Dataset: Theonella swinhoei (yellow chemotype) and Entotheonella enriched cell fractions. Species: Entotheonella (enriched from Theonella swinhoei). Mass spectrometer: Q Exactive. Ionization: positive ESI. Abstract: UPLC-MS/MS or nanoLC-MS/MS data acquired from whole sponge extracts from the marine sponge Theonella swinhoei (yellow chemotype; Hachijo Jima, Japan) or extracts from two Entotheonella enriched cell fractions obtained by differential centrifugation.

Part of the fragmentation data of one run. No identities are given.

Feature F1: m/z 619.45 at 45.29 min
peakList <- data.frame(mz_array = c(133.0860, 149.0232, 157.1224, 159.1378, 175.1329, 176.1362, 227.2004, 233.1742, 239.1063, 255.2313, 309.2030, 312.3257, 313.3303, 413.2673),
  intensity_array = c(43, 110, 140, 32, 298, 34, 48, 98, 30, 43, 36, 999, 60, 37))

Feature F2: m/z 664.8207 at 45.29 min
peakList <- data.frame(mz_array = c(149.0235, 157.1223, 167.0554, 175.1330, 225.0431, 227.2005, 233.1745, 239.0932, 285.0095, 312.3258, 313.3299, 359.0281, 393.2971, 413.2667),
  intensity_array = c(471, 360, 90, 890, 110, 999, 311, 95, 133, 518, 116, 668, 226, 121))

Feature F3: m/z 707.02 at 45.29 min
peakList <- data.frame(mz_array = c(149.0234, 150.0265, 157.1223, 167.0340, 175.1331, 233.1746, 301.1405, 312.3259, 313.3292, 314.3324, 393.2969, 394.3011, 413.2663, 414.2694),
  intensity_array = c(613, 150, 185, 78, 389, 180, 118, 706, 999, 444, 354, 184, 514, 126))

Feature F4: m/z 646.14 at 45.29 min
peakList <- data.frame(mz_array = c(149.0235, 157.1222, 159.1383, 175.1330, 176.1365, 191.1433, 233.1748, 251.1850, 307.2623, 312.3262, 313.3300, 334.3080, 335.3119, 413.2660),
  intensity_array = c(231, 295, 67, 613, 25, 49, 222, 28, 42, 286, 69, 999, 279, 79))

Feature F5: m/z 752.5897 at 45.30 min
peakList <- data.frame(mz_array = c(57.0344, 57.0707, 59.0500, 71.0864, 87.0447, 89.0602, 95.0862, 99.0809, 115.0756, 117.0915, 149.0235, 227.2006, 228.2040, 229.2067),
  intensity_array = c(28, 23, 166, 23, 25, 11, 14, 13, 15, 26, 66, 999, 157, 11))

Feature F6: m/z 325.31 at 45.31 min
peakList <- data.frame(mz_array = c(69.0706, 71.0863, 81.0705, 83.0862, 85.1018, 89.0603, 95.0862, 97.1017, 98.9847, 109.1015, 111.1171, 116.9950, 123.1171, 174.9922),
  intensity_array = c(135, 19, 25, 34, 11, 20, 30, 33, 999, 22, 16, 11, 13, 129))

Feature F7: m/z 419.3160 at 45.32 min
peakList <- data.frame(mz_array = c(57.0708, 59.0500, 69.0707, 71.0863, 72.0897, 81.0706, 85.1018, 86.1051, 109.1017, 127.1117, 129.0543, 149.0234, 150.0266),
  intensity_array = c(374, 11, 22, 779, 53, 11, 427, 20, 21, 21, 11, 999, 91))

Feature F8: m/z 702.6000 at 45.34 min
peakList <- data.frame(mz_array = c(149.0234, 150.0267, 167.0339, 312.3258, 313.3289, 314.3318, 355.0708, 393.2971),
  intensity_array = c(280, 25, 28, 999, 238, 20, 10, 24))

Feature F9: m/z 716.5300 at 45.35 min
peakList <- data.frame(mz_array = c(227.2005, 228.2038, 233.1748, 265.0085, 283.0186, 312.3258, 313.3286, 393.2990, 413.2659, 447.2898, 505.3347, 537.3317, 563.3754, 621.4183),
  intensity_array = c(819, 126, 345, 118, 311, 999, 161, 120, 181, 104, 102, 263, 100, 99))

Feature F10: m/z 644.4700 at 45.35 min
peakList <- data.frame(mz_array = c(133.0861, 149.0234, 157.1224, 159.1380, 175.1330, 227.2004, 233.1747, 253.1412, 312.3258, 313.3290, 334.3077, 335.3112, 413.2659, 414.2701),
  intensity_array = c(49, 152, 200, 50, 453, 42, 149, 79, 299, 80, 999, 160, 125, 45))

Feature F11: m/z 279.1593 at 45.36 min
peakList <- data.frame(mz_array = c(57.0708, 69.0706, 71.0863, 81.0009, 81.0705, 95.0861, 109.0320, 109.1016, 118.9429, 136.9533, 149.0234, 150.0267, 160.9895, 179.0002),
  intensity_array = c(135, 31, 35, 40, 34, 44, 40, 30, 237, 176, 999, 99, 219, 472))

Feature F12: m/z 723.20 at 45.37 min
peakList <- data.frame(mz_array = c(157.1222, 171.0055, 175.1330, 189.0159, 233.1748, 301.1408, 302.1443, 312.3269, 389.1599, 390.1652, 393.2956, 413.2660, 414.2692, 441.2968),
  intensity_array = c(28, 27, 64, 40, 27, 249, 28, 42, 22, 21, 27, 999, 174, 23))
